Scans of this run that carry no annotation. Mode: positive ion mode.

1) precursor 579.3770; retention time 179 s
strong (>30%): 579.3712
medium (5-30%): 137.0556 156.9480 179.0711 182.0719 221.0613 256.0934 322.9091 330.1054 349.2854 357.1406 368.1586 433.0263 445.2886 472.2454 536.5042 559.2845 577.3602

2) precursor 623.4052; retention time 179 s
strong (>30%): 177.1109 192.0726 206.0037 232.0733 249.0776 287.1143 288.1236 302.0932 334.0771 347.1238 365.1744 389.8553 415.2782 496.0589 511.3085 559.2045 621.2359 621.3807

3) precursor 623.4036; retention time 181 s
strong (>30%): 198.0012 234.1517 271.1443 287.1208 287.1512 318.0878 320.1144 357.2192 403.1391 485.7879 518.2035 532.5508 541.2047 565.3867 580.3015 620.3155 621.2105 621.2651

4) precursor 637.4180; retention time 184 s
strong (>30%): 637.4132
medium (5-30%): 133.0858 134.9711 136.0484 140.0481 216.0795 297.1802 304.1237 344.2816 347.1850 359.0990 360.2314 362.2287 397.9490 532.3674 542.9080 579.3624 629.9424

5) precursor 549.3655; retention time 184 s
strong (>30%): 549.3575
medium (5-30%): 508.9796 528.4665
weak (<5%): 143.0522 172.0773 187.0170 198.1246 203.1427 211.0361 218.1001 267.1185 273.1605 296.0387 314.1599 315.1979 322.1761 470.6721 491.3180

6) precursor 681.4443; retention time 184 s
strong (>30%): 681.4382
medium (5-30%): 149.0678 153.0699 226.9623 268.8225 285.1514 293.1793 325.1661 359.1782 369.1291 403.1713 430.6727 451.1118 462.2426 493.0710 600.5309 657.2885 679.3805

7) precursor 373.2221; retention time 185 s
strong (>30%): 131.0845 159.0567 175.1506 198.1383 230.0277 231.0582 237.8327 271.1146 277.2014 285.0300 293.1381 294.1646 299.1318 313.1789 332.7826 346.6783 355.1979 371.1876

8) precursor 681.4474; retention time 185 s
strong (>30%): 681.4377
medium (5-30%): 128.9534 139.0853 209.1116 254.1220 280.1784 289.1747 323.1946 325.0938 343.1224 350.1556 404.1464 408.1374 473.3004 556.5660 584.7636 658.0684 679.4205

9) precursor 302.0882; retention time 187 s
strong (>30%): 186.0308 302.0850
medium (5-30%): 137.0570 154.0614 180.9777 183.1180 187.0042 188.0158 189.0667 202.0057 203.0036 204.0101 212.8499 225.1831 236.9376 263.7396 272.0689 285.1581

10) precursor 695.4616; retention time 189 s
strong (>30%): 695.4553
medium (5-30%): 97.0831 120.0563 216.1267 224.9492 234.1400 299.1947 333.1577 341.1171 362.1990 429.2536 471.9216 476.1728 490.0578 516.1315 600.1515 607.3258 623.6996

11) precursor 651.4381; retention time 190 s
strong (>30%): 651.4305
medium (5-30%): 137.0557 145.0638 149.0851 171.0166 214.1386 228.1065 236.9748 245.1014 247.0903 266.0466 275.1614 363.2224 497.6655 537.1135 547.5423 648.2937 649.3837

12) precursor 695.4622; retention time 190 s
strong (>30%): 695.4547
medium (5-30%): 121.1072 137.0532 140.1462 224.1108 269.1164 277.1389 291.1552 304.1967 321.1981 369.2209 398.1913 433.0594 454.1989 520.5081 534.3210 687.2334 693.4008

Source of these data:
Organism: Cyanobacteria
Instrument: maXis
Study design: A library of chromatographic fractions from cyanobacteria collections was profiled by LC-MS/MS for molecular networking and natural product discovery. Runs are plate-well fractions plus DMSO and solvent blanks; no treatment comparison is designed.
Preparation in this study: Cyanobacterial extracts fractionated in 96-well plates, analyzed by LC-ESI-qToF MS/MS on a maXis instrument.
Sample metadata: method: LC-ESI-qToF MS/MS, maXis
Data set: Cyanobacteria
